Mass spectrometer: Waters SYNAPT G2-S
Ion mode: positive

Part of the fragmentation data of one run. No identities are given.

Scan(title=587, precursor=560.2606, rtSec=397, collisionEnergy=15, mass=[500.210,500.219,518.223,519.227,520.219,520.232,522.212,534.197,536.226,536.240,542.253,543.254,554.246,560.261], intensity=[9,5,60,32,11,7,8,7,6,5,9,7,5,1000])

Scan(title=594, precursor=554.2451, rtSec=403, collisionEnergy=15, mass=[500.213,501.212,513.315,514.317,516.208,518.213,518.225,519.227,520.219,536.234,537.227,537.242,538.244,554.245], intensity=[147,55,63,26,53,63,328,122,32,328,31,98,35,1000])

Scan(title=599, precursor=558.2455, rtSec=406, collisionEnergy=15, mass=[398.233,516.208,517.213,518.209,534.213,540.224,540.236,558.246], intensity=[12,15,7,5,6,5,13,1000])

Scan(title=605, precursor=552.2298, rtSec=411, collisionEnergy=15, mass=[217.979,488.209,498.200,511.313,512.306,513.318,514.318,516.197,516.210,517.208,534.217,535.219,536.224,552.229], intensity=[43,110,63,48,53,650,53,59,103,48,387,174,63,1000])

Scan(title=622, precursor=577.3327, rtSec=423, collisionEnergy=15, mass=[500.213,502.222,502.230,503.235,518.229,520.238,533.213,536.235,538.235,538.248,538.261,539.251,540.252,577.333], intensity=[117,97,145,48,70,59,54,201,92,139,57,52,60,1000])

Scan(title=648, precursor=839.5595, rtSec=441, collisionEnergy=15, mass=[184.071,348.189,463.276,486.255,487.255,518.172,536.188,553.203,555.243,558.239,560.248,560.263,561.271,577.227], intensity=[678,595,797,719,824,782,1000,743,662,567,932,859,716,946])

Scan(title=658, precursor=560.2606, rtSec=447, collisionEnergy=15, mass=[462.264,518.213,536.237,542.249,554.249,560.260], intensity=[6,10,7,34,7,1000])

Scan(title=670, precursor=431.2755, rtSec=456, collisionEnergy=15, mass=[431.276], intensity=[1000])

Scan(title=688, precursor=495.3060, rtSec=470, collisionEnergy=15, mass=[126.024,133.100,145.102,157.101,183.117,208.066,213.162,309.256,319.238,320.247,337.248,462.265,480.270,495.301], intensity=[141,135,119,106,155,162,109,115,115,147,209,141,145,1000])

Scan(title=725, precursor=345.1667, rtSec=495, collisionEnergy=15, mass=[117.069,143.085,155.083,183.116,187.110,191.068,211.076,220.123,224.107,232.115,247.153,287.139,299.180,326.176], intensity=[463,451,951,708,1000,878,829,963,512,549,708,500,488,622])

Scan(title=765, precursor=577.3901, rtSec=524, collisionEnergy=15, mass=[184.073,577.390], intensity=[24,1000])

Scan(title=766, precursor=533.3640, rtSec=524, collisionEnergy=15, mass=[533.364], intensity=[1000])

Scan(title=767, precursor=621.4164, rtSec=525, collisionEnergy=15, mass=[143.085,184.074,261.129,621.416], intensity=[5,19,8,1000])

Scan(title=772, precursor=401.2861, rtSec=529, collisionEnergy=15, mass=[133.100,138.000,173.131,179.142,181.026,181.030,184.075,197.134,231.061,296.105,322.217,332.118,365.179,401.287], intensity=[10,8,8,13,12,12,33,9,9,8,11,10,11,1000])

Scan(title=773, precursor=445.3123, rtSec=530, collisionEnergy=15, mass=[105.069,140.061,155.105,160.114,165.046,169.101,180.105,213.169,247.071,289.008,311.298,326.124,328.199,445.312], intensity=[8,8,8,7,11,7,19,7,7,11,7,10,9,1000])

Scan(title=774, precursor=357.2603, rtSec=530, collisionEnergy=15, mass=[91.054,109.065,129.072,170.996,171.117,230.059,232.035,252.042,257.082,284.175,288.828,311.333,344.125,357.260], intensity=[64,110,63,63,70,92,68,121,90,95,70,90,70,1000])

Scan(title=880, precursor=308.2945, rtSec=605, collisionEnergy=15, mass=[91.056,142.123,147.115,156.138,161.129,187.120,214.031,216.069,221.226,221.741,284.157,294.877,303.185,308.295], intensity=[812,299,255,299,582,402,282,625,436,257,240,265,333,1000])

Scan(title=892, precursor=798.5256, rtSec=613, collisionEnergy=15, mass=[162.957,184.074,185.076,614.453,615.452,737.452,738.453,739.453,740.444,740.457,768.249,796.513,796.534,798.531], intensity=[111,733,105,59,66,136,1000,782,82,127,52,137,105,746])

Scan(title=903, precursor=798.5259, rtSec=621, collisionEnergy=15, mass=[86.097,162.956,184.074,361.702,614.466,615.454,621.592,663.231,737.446,738.451,739.443,739.461,740.448,798.524], intensity=[39,50,283,33,58,33,43,33,65,547,224,235,87,1000])

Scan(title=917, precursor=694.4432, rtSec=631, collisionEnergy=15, mass=[183.104,310.308,311.295,501.398,515.366,516.987,562.709,613.917,626.351,628.908,651.430,664.374,694.438,694.451], intensity=[64,86,84,60,84,103,62,73,77,75,150,62,1000,819])

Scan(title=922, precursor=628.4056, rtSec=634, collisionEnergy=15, mass=[98.077,120.969,405.301,435.669,505.340,525.406,539.063,567.299,585.318,588.493,593.369,593.618,598.944,628.408], intensity=[46,34,42,46,40,35,35,57,50,37,46,51,36,1000])

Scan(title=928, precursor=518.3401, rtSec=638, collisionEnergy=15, mass=[184.073,187.130,188.091,227.213,266.763,314.931,324.741,362.117,387.672,403.748,409.022,446.405,464.770,518.341], intensity=[54,50,40,46,34,34,63,48,49,109,60,38,42,1000])

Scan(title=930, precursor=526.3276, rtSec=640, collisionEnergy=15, mass=[148.119,163.016,305.085,315.116,345.080,473.291,498.173], intensity=[499,381,1000,571,690,452,571])

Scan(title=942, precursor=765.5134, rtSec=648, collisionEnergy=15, mass=[69.072,184.073,204.188,308.296,339.289,341.309,623.498,623.520,624.522,625.521,626.509,626.523,627.525,635.732], intensity=[65,455,53,63,326,75,363,82,62,1000,175,291,181,55])

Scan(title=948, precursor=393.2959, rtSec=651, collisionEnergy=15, mass=[189.057,200.079,233.158,280.075,281.172,321.653,336.800,353.861,363.191,393.296], intensity=[511,628,857,514,457,1000,543,457,628,543])

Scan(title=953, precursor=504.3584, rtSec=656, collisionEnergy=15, mass=[235.047,305.207,349.188,396.371,442.252,448.955,459.302,467.542,492.689], intensity=[428,357,1000,595,524,881,833,714,548])

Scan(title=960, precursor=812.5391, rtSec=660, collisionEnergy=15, mass=[184.074,541.384,542.391,611.461,629.464,629.478,630.472,665.372,665.387,666.375,724.451,725.455,753.469,812.537], intensity=[518,1000,237,199,185,315,177,468,254,246,914,475,145,665])

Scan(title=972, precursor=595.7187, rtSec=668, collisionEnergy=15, mass=[159.182,185.078,313.276,357.165,437.318,456.143,457.086,506.100,543.670,546.389,558.998,568.014,586.990,589.391], intensity=[339,474,1000,610,559,322,322,390,407,474,780,712,339,322])

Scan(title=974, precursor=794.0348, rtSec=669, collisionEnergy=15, mass=[86.097,89.061,146.984,184.073,184.077,611.453,611.468,735.465,737.451,737.478,752.484,760.971,785.527,794.028], intensity=[136,97,61,1000,419,122,84,69,216,64,69,66,84,218])

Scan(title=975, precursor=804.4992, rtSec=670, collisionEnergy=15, mass=[86.096,146.980,184.074,584.921,591.433,601.524,621.486,623.501,624.507,747.495,748.482,761.442,774.500,804.500], intensity=[36,21,403,19,46,21,28,255,79,142,33,23,20,1000])

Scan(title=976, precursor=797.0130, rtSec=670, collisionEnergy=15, mass=[86.098,146.982,184.074,185.078,611.153,613.475,614.484,623.489,673.510,737.463,738.461,754.009,754.482,797.013], intensity=[165,39,1000,86,39,173,94,35,40,198,53,40,53,865])

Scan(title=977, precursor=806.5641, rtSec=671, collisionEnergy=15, mass=[86.095,146.983,184.075,507.285,601.508,623.488,623.503,624.500,747.480,747.505,748.492,775.006,797.517,806.562], intensity=[90,91,689,92,113,154,262,305,99,308,175,129,64,1000])

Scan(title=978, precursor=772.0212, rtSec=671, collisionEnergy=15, mass=[86.097,125.001,166.063,184.074,185.070,230.821,710.886,730.473,738.460,738.964,739.476,756.551,756.561,772.028], intensity=[48,151,26,1000,26,38,34,40,108,43,28,95,37,36])

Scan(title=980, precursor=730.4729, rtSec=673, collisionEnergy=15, mass=[91.055,94.945,184.074,344.223,376.717,423.879,440.448,499.599,535.253,630.638,635.537,697.025,698.413,730.473], intensity=[9,8,19,9,8,10,10,11,9,9,11,10,12,1000])

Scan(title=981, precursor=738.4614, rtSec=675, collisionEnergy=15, mass=[127.054,133.105,184.072,313.270,313.277,531.412,541.148,557.363,597.481,599.502,600.505,683.305,738.451,738.469], intensity=[48,51,57,307,121,48,49,62,122,1000,542,59,236,370])

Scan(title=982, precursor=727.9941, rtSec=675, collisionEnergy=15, mass=[184.075,381.251,479.654,636.079,686.437,686.735,686.950,694.313,694.417,694.439,694.450,694.929,695.433,707.446], intensity=[242,376,306,231,322,231,747,247,207,1000,439,457,306,236])

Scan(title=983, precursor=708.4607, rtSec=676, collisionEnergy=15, mass=[120.970,184.079,484.204,527.373,541.096,577.929,642.424,649.336,651.367,653.334,672.916,673.434,702.474,708.462], intensity=[82,52,51,69,44,61,144,56,45,37,52,106,37,1000])

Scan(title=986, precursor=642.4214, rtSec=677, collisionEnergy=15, mass=[121.831,213.108,242.778,244.844,344.056,381.939,407.410,440.672,497.067,586.325,587.243,599.471,603.125,642.421], intensity=[6,6,5,8,10,8,10,10,11,6,6,6,6,1000])

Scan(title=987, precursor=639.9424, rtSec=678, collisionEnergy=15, mass=[89.060,144.078,184.078,233.153,283.259,307.272,333.194,391.828,412.462,435.221,460.167,598.399,599.896,631.437], intensity=[384,1000,651,322,336,445,315,404,411,356,596,382,377,452])

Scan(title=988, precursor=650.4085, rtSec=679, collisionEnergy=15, mass=[132.090,134.089,145.104,184.071,249.019,262.023,363.787,408.683,569.328,601.486,620.407,620.420,637.838,650.411], intensity=[39,33,46,34,41,46,44,33,53,33,80,41,47,1000])

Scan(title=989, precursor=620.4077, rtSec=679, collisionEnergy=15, mass=[184.072,265.270,275.171,300.201,508.973,519.101,523.814,578.406,578.533,597.078,599.050,599.297,602.175,620.409], intensity=[17,6,7,7,6,7,7,11,6,7,6,10,5,1000])

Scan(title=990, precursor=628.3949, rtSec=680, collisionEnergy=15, mass=[86.097,132.092,147.113,313.281,356.186,436.167,449.447,481.400,528.470,529.353,545.107,569.813,620.376,628.396], intensity=[37,31,31,56,39,58,30,31,58,34,31,35,45,1000])

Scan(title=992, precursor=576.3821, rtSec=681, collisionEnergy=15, mass=[188.989,305.949,333.108,335.811,351.041,469.878,487.174,489.494,495.297,530.839,563.824,566.716,574.174,576.382], intensity=[6,6,9,7,7,7,7,7,8,6,7,6,7,1000])

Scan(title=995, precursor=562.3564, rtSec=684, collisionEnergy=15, mass=[107.086,255.877,263.166,263.818,269.254,298.277,336.127,337.273,446.860,475.398,535.434,546.359,562.352,562.362], intensity=[296,211,901,268,324,211,507,408,253,253,338,1000,391,933])

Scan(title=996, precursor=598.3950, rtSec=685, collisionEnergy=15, mass=[73.030,91.055,149.074,151.076,199.247,203.180,219.210,239.178,341.828,369.348,369.358,533.627,561.310,598.397], intensity=[318,491,183,434,366,299,202,173,173,300,300,260,395,1000])

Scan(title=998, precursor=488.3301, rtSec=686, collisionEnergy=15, mass=[94.893,95.989,197.172,269.958,312.778,331.685,348.398,348.718,397.075,455.067,458.286,466.281,468.845,488.332], intensity=[32,24,26,24,27,41,26,33,25,28,27,29,35,1000])

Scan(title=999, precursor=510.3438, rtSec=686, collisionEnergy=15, mass=[115.112,138.094,188.812,256.069,285.257,295.090,426.095,427.390,441.219,475.023,480.580,503.269,510.338,510.348], intensity=[59,114,63,76,74,70,87,63,61,97,144,61,473,1000])

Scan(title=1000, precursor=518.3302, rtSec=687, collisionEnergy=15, mass=[124.071,134.056,142.151,208.955,215.800,250.996,251.050,273.252,303.369,459.258,473.173,480.738,513.580,518.334], intensity=[383,286,314,329,314,343,386,329,500,371,557,428,400,1000])

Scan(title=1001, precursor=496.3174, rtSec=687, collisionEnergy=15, mass=[54.987,86.095,134.101,165.129,184.069,190.107,254.193,314.269,327.079,375.199,401.260,410.001,433.431,455.314], intensity=[898,531,837,408,367,347,673,1000,306,367,326,490,388,612])

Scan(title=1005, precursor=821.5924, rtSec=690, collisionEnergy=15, mass=[72.942,86.096,124.998,184.074,283.258,462.669,595.386,628.210,637.473,639.445,639.493,763.477,815.596,821.594], intensity=[18,62,37,506,23,19,21,37,19,22,23,26,23,1000])

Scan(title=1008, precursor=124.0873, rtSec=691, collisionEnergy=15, mass=[97.077], intensity=[1000])

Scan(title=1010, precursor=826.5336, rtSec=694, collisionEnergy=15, mass=[146.980,184.074,256.046,329.911,337.276,621.497,643.456,643.470,644.470,645.476,681.350,767.459,768.457,826.528], intensity=[135,678,97,95,135,77,157,781,795,182,109,532,268,1000])

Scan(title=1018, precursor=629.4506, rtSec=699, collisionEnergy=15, mass=[177.809,230.123,275.186,376.263,411.979,547.855,562.726,572.298,573.974,574.472,592.860,612.393,616.540,629.455], intensity=[366,332,581,415,781,499,482,432,914,465,449,382,698,1000])

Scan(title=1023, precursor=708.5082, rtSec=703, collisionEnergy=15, mass=[327.078,383.140,439.202,440.204,495.264,496.269,551.327,552.330,607.389,608.392,663.452,664.453,665.455,708.509], intensity=[106,271,481,141,1000,401,530,245,550,251,711,368,82,114])

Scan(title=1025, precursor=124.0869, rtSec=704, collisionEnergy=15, mass=[123.091,124.090], intensity=[941,1000])

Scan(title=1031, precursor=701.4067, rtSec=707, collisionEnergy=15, mass=[62.010,184.061,184.073,296.148,341.299,436.301,495.260,551.323,599.505,607.390,651.107,663.448,683.840,701.407], intensity=[22,22,154,17,19,16,38,15,20,30,17,20,19,1000])

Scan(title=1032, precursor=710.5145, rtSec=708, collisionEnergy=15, mass=[383.140,384.140,439.203,440.203,495.262,496.267,497.270,551.320,552.331,553.335,608.388,609.394,664.454,665.454], intensity=[248,215,165,431,461,1000,290,156,660,143,590,181,964,302])

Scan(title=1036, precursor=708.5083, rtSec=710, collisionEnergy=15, mass=[383.142,439.200,440.200,495.258,495.271,496.272,551.320,551.332,552.330,607.390,608.377,663.441,663.453,664.454], intensity=[197,645,196,567,646,293,323,520,184,609,137,297,1000,500])

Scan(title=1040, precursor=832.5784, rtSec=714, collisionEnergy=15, mass=[86.098,125.001,146.982,184.073,185.076,649.512,649.528,650.518,651.522,773.505,774.496,774.514,830.570,832.578], intensity=[75,49,84,1000,124,521,131,291,72,367,40,165,40,960])

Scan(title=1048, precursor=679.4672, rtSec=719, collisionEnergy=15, mass=[310.320,316.725,332.182,343.192,389.241,419.885,435.937,451.348,478.402,623.284,647.003,650.192,674.370,679.468], intensity=[269,338,331,315,246,354,384,315,223,300,361,200,415,1000])

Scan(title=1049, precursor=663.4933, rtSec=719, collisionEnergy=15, mass=[70.059,184.074,226.863,313.281,338.832,380.069,438.258,439.198,495.253,495.268,496.271,517.491,525.676,663.495], intensity=[20,40,20,20,29,21,26,41,37,28,25,30,21,1000])

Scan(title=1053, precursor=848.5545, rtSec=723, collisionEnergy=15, mass=[86.097,184.070,184.075,421.269,553.050,597.495,666.499,789.480,790.468,790.484,791.485,832.570,848.545,848.565], intensity=[65,155,177,52,45,46,48,669,65,293,267,56,1000,946])

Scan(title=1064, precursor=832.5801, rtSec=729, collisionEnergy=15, mass=[86.096,146.982,184.074,185.078,341.307,649.514,650.500,650.515,651.524,773.508,774.502,774.519,832.579,832.593], intensity=[53,52,410,76,65,910,55,340,83,431,102,105,1000,303])

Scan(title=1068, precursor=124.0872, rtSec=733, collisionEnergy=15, mass=[124.091], intensity=[1000])

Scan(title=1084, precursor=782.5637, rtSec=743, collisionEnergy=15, mass=[86.097,146.982,184.074,185.077,467.249,577.515,577.528,578.518,599.497,600.503,601.502,723.491,724.494,782.563], intensity=[80,133,445,52,34,203,61,41,361,124,35,342,159,1000])

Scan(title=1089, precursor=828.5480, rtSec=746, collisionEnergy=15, mass=[86.096,146.983,184.074,644.463,645.484,646.487,647.488,649.511,769.474,769.490,770.478,770.492,771.478,828.547], intensity=[99,57,521,38,795,422,86,51,395,118,191,77,70,1000])

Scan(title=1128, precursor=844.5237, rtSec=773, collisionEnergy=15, mass=[86.097,162.954,184.078,623.502,661.455,661.470,662.455,662.467,663.457,785.450,786.451,786.468,787.453,844.521], intensity=[12,20,17,22,74,43,21,15,18,563,282,101,142,1000])

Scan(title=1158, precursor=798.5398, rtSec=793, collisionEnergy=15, mass=[184.072,458.861,491.823,577.517,578.512,739.443,739.453,739.473,740.457,740.475,741.473,742.476,798.529,798.543], intensity=[69,46,43,115,40,64,174,381,45,78,169,44,427,1000])

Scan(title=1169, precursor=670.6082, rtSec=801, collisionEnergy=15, mass=[670.563,670.609], intensity=[5,1000])

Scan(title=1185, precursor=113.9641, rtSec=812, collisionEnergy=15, mass=[51.739,53.574,79.988,80.644,84.072,94.808,109.439], intensity=[301,1000,241,301,200,383,286])

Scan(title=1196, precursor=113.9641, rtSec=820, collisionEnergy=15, mass=[52.073,61.005,64.000,69.047,72.939,82.947,89.872,90.114,93.042,93.914,98.857,104.001,107.008,109.122], intensity=[662,662,407,515,618,1000,382,382,618,353,397,440,574,347])

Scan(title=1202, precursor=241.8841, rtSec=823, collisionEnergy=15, mass=[71.027,99.910,114.114,115.968,128.013,141.872,155.987,156.861,172.863,177.816,177.951,183.089,183.140,209.787], intensity=[885,577,731,564,564,769,654,692,1000,577,539,808,539,1000])

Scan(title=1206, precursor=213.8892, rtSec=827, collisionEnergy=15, mass=[65.924,83.969,90.904,91.905,96.962,97.968,113.963,114.959,116.932,131.931,132.904,133.924,133.929,149.937], intensity=[86,101,1000,139,460,175,121,86,89,243,251,143,194,112])

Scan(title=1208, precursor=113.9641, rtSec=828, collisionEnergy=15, mass=[67.077,79.958,91.123,100.868,108.074,108.952], intensity=[951,390,390,1000,577,342])

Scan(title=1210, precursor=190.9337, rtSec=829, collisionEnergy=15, mass=[62.094,105.969,121.993,130.930,131.153,131.896,132.904,135.042,143.896], intensity=[1000,639,426,361,590,273,361,426,246])

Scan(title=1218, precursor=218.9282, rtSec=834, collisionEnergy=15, mass=[81.050,96.890,117.008,132.947,133.914,138.965,150.036,150.049,151.924,158.971,170.925,178.079,190.882,208.835], intensity=[368,1000,397,368,353,515,471,309,824,338,309,544,515,456])

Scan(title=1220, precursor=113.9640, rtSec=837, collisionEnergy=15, mass=[57.926,59.931,84.898,87.914,95.025,109.108,110.984], intensity=[525,390,967,476,289,1000,312])

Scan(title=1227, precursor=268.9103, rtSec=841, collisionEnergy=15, mass=[84.961,132.903,137.873,139.865,140.870,142.862,150.916,167.871,184.863,199.882,204.831,210.878,211.880,230.888], intensity=[1000,808,712,781,658,685,589,575,602,589,616,753,658,794])

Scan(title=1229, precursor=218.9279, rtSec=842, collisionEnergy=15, mass=[116.931,118.921,120.956,131.918,132.904,133.911,142.873,148.934,156.977,160.123,194.913,203.078,203.828,209.879], intensity=[200,121,145,169,1000,284,127,194,315,248,157,424,188,187])

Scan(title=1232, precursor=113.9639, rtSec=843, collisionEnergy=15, mass=[92.117,101.093,105.978,105.982,113.963], intensity=[1000,614,488,898,318])

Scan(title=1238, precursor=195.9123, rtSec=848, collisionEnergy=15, mass=[67.907,71.929,72.938,84.049,91.107,96.961,97.067,103.898,113.939,113.963,120.956,128.935,156.978,158.145], intensity=[395,344,709,570,376,430,398,344,269,1000,429,290,290,452])

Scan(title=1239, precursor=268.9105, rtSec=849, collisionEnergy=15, mass=[72.940,124.079,128.871,132.903,132.906,141.867,155.862,156.852,170.867,172.863,190.906,210.881,210.887,265.802], intensity=[377,352,419,400,1000,394,621,469,385,478,411,365,431,402])

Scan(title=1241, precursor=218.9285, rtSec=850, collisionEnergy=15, mass=[115.052,118.923,131.916,133.914,143.073,148.907,150.036,150.916,150.947,151.928,162.973,179.923,193.902,217.089], intensity=[600,648,745,600,858,502,600,810,794,1000,551,583,470,664])

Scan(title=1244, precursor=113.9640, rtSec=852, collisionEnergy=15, mass=[72.974,73.066,73.090,84.106,86.967,93.115,96.093], intensity=[510,877,796,388,367,1000,388])

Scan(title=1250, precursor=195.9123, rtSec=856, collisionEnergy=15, mass=[69.962,90.036,112.863,113.962,117.934,120.952,121.108,128.053,137.054,151.931,165.981,180.039,180.836,184.827], intensity=[560,940,740,980,1000,531,740,700,820,540,600,820,520,660])

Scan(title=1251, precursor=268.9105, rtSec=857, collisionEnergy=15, mass=[128.870,132.903,134.893,148.090,148.925,155.860,167.917,169.868,173.871,187.800,192.870,209.872,210.881,223.893], intensity=[394,1000,370,268,252,551,354,260,268,276,331,457,630,575])

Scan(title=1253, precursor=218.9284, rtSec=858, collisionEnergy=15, mass=[55.935,132.904,133.912,136.930,140.959,143.072,150.914,151.921,168.925,178.908,182.908,204.079,204.829,217.090], intensity=[246,738,642,167,190,294,197,1000,373,310,389,333,302,317])

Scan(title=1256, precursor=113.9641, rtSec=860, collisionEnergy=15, mass=[61.972,65.892,86.965,95.129,98.020,106.034], intensity=[511,724,575,657,1000,355])

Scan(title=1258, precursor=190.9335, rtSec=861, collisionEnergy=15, mass=[55.933,108.054,111.962,130.923,131.907,132.889,132.905,135.047,148.908,149.903,158.842,168.926,173.929,183.051], intensity=[105,161,113,199,231,156,1000,90,102,108,124,97,129,86])

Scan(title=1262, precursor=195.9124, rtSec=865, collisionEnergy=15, mass=[71.929,82.988,94.967,120.850,121.831,128.864,132.905,133.910,134.973,138.951,142.986,155.042,165.919,176.912], intensity=[479,314,312,370,438,644,507,329,562,1000,411,397,329,658])

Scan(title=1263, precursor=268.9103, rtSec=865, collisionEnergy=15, mass=[133.174,142.874,166.928,185.874,187.037,192.865,192.873,197.885,200.927,201.865,210.880,210.925,211.879,251.902], intensity=[289,385,385,281,233,237,1000,385,241,305,851,233,369,273])
